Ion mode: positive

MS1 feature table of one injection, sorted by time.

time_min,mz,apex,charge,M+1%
3.91,574.854,6.2e3,2,96
3.91,758.813,5.8e3,-,-
3.91,783.577,5.0e3,-,-
3.91,570.098,4.2e3,-,-
3.92,774.840,6.4e3,-,-
3.92,847.837,4.8e3,-,-
3.92,580.856,4.4e3,-,-
3.93,584.123,4.4e4,-,-
3.93,583.872,3.4e4,2,76
3.93,585.360,2.6e4,-,-
3.93,585.112,2.0e4,2,84
3.93,772.484,2.0e4,3,144
3.93,584.624,1.3e4,-,-
3.93,579.868,1.1e4,-,-
3.93,774.133,9.3e3,3,108
3.93,579.615,8.3e3,2,78
3.93,585.862,7.1e3,-,-
3.93,586.855,5.1e3,-,-
3.93,581.104,4.6e3,-,-
3.93,586.611,8.9e3,-,-
3.93,775.133,5.7e3,-,-
3.93,759.572,5.1e3,-,-
3.93,591.861,4.8e3,-,-
3.93,806.569,4.5e3,-,-
3.93,903.730,4.4e3,-,-
3.94,595.128,5.6e4,-,-
3.94,594.879,4.5e4,2,84
3.94,596.367,3.1e4,1,32
3.94,596.117,2.6e4,2,74
3.94,787.159,2.0e4,3,115
3.94,595.630,1.5e4,-,-
3.94,590.873,1.4e4,-,-
3.94,786.598,1.2e4,1,57
3.94,590.622,1.1e4,2,82
3.94,596.870,9.0e3,2,109
3.94,592.112,4.6e3,-,-
3.94,903.814,4.6e3,-,-
3.94,950.177,3.9e3,-,-
3.94,582.358,3.8e3,-,-
3.94,810.606,3.6e3,-,-
3.94,760.585,1.7e4,-,-
3.94,601.629,1.3e4,2,87
3.94,803.485,1.2e4,3,92
3.94,597.619,1.2e4,-,-
3.94,788.811,9.7e3,3,113
3.94,774.916,6.9e3,-,-
3.94,603.114,5.7e3,-,-
3.94,706.880,4.5e3,-,-
3.94,827.826,4.2e3,-,-
3.95,605.885,5.1e4,2,89
3.95,607.374,3.9e4,-,-
3.95,607.125,3.0e4,2,84
3.95,801.834,2.4e4,3,114
3.95,606.636,2.2e4,-,-
3.95,601.880,1.5e4,-,-
3.95,607.875,1.2e4,-,-
3.95,489.505,4.6e3,-,-
3.95,593.364,4.6e3,-,-
3.95,489.301,4.5e3,-,-
3.95,883.413,1.3e4,-,-
3.95,608.874,9.3e3,-,-
3.95,498.310,8.4e3,-,-
3.95,782.567,8.2e3,-,-
3.95,498.108,7.9e3,-,-
3.95,497.320,7.2e3,-,-
3.95,497.119,5.8e3,-,-
3.95,498.510,5.4e3,-,-
3.96,616.892,6.5e4,2,84
3.96,618.383,4.8e4,-,-
3.96,618.129,3.6e4,2,89
3.96,617.645,2.9e4,-,-
3.96,816.510,2.8e4,3,120
3.96,612.886,2.0e4,-,-
3.96,618.882,1.5e4,-,-
3.96,612.636,1.4e4,2,88
3.96,608.624,1.2e4,-,-
3.96,818.165,1.2e4,3,118
3.96,604.371,6.2e3,-,-
3.96,614.125,5.9e3,-,-
3.96,494.704,4.6e3,-,-
3.96,808.586,4.5e3,-,-
3.96,493.914,4.5e3,-,-
3.96,494.905,4.1e3,-,-
3.96,629.387,5.5e4,1,29
3.96,629.137,4.4e4,2,92
3.96,831.186,3.5e4,3,126
3.96,628.652,3.2e4,-,-
3.96,623.892,2.2e4,-,-
3.96,832.839,1.7e4,3,103
3.96,629.889,1.7e4,2,94
3.96,619.634,1.7e4,-,-
3.96,623.642,1.7e4,2,90
3.96,506.127,1.5e4,-,-
3.96,507.118,1.5e4,-,-
3.96,506.328,1.0e4,-,-
3.96,502.721,1.0e4,-,-
3.96,503.711,8.6e3,-,-
3.96,625.130,7.8e3,-,-
3.96,624.880,7.4e3,-,-
3.96,624.392,7.2e3,-,-
3.96,503.508,6.2e3,-,-
3.96,502.922,5.9e3,-,-
3.96,502.520,5.9e3,-,-
3.96,759.564,5.8e3,-,-
3.96,633.627,5.4e3,-,-
3.97,688.553,4.4e4,-,-
3.97,946.316,3.0e4,-,-
3.97,658.704,2.8e4,-,-
3.97,634.649,2.0e4,2,84
3.97,506.916,1.4e4,-,-
3.97,505.924,1.1e4,-,-
3.97,507.316,1.0e4,-,-
3.97,832.338,8.9e3,-,-
3.97,784.583,8.1e3,-,-
3.97,833.853,7.6e3,-,-
3.97,507.913,7.4e3,-,-
3.97,948.816,6.9e3,-,-
3.97,644.629,5.7e3,-,-
3.97,740.077,4.6e3,-,-
3.97,640.143,5.3e4,2,88
3.97,797.061,5.3e4,-,-
3.97,841.339,5.2e4,-,-
3.97,757.305,4.9e4,-,-
3.97,639.657,4.1e4,-,-
3.97,845.861,4.1e4,3,133
3.97,515.921,3.0e4,-,-
3.97,688.689,2.9e4,-,-
3.97,946.444,2.9e4,-,-
3.97,514.932,2.7e4,-,-
3.97,634.898,2.7e4,-,-
3.97,514.731,2.2e4,-,-
3.97,891.007,2.2e4,-,-
3.97,640.896,2.2e4,2,80
3.97,515.724,2.1e4,-,-
3.97,516.124,2.0e4,-,-
3.97,630.635,2.0e4,-,-
3.97,515.131,1.9e4,-,-
3.97,841.670,1.9e4,-,-
3.97,847.516,1.9e4,3,136
3.97,511.526,1.2e4,-,-
3.97,512.515,1.1e4,-,-
3.97,883.599,1.1e4,-,-
3.97,516.322,1.0e4,-,-
3.97,511.727,9.4e3,-,-
3.97,515.334,8.7e3,-,-
3.97,798.323,8.7e3,-,-
3.97,626.384,8.6e3,-,-
3.97,723.387,8.4e3,-,-
3.97,512.717,8.1e3,-,-
3.97,635.888,7.9e3,-,-
3.97,946.821,7.1e3,-,-
3.97,615.378,6.2e3,-,-
3.97,633.384,4.5e3,-,-
3.97,801.313,4.0e3,-,-
3.98,797.270,4.1e4,-,-
3.98,641.644,2.7e4,-,-
3.98,946.505,2.3e4,-,-
3.98,946.692,1.4e4,-,-
3.98,891.120,1.4e4,-,-
3.98,511.326,1.2e4,-,-
3.98,525.127,1.1e4,-,-
3.98,512.312,9.9e3,-,-
3.98,655.881,6.1e3,-,-
3.98,650.662,5.5e4,-,-
3.98,860.535,5.4e4,3,131
3.98,523.738,4.7e4,-,-
3.98,524.727,4.1e4,1,54
3.98,524.527,3.7e4,-,-
3.98,523.535,3.5e4,-,-
3.98,523.937,3.4e4,-,-
3.98,645.906,3.0e4,-,-
3.98,524.929,2.8e4,-,-
3.98,841.561,2.8e4,-,-
3.98,651.901,2.7e4,2,87
3.98,862.190,2.5e4,3,113
3.98,520.330,2.2e4,-,-
3.98,645.653,2.2e4,2,101
3.98,946.567,2.1e4,-,-
3.98,520.131,1.7e4,-,-
3.98,525.520,1.6e4,-,-
3.98,524.140,1.5e4,-,-
3.98,520.533,1.5e4,-,-
3.98,521.121,1.3e4,-,-
3.98,525.923,1.3e4,-,-
3.98,647.144,1.2e4,-,-
3.98,521.523,1.1e4,-,-
3.98,646.406,9.1e3,-,-
3.98,666.643,7.5e3,-,-
3.98,637.642,7.0e3,-,-
3.98,653.151,6.4e3,-,-
3.98,655.640,6.1e3,-,-
3.98,515.512,5.7e3,-,-
3.99,532.342,5.4e4,-,-
3.99,652.648,3.1e4,-,-
3.99,532.943,2.4e4,-,-
3.99,797.374,2.1e4,-,-
3.99,530.127,2.1e4,1,53
3.99,533.933,1.9e4,-,-
3.99,529.926,1.8e4,-,-
3.99,521.322,1.6e4,1,52
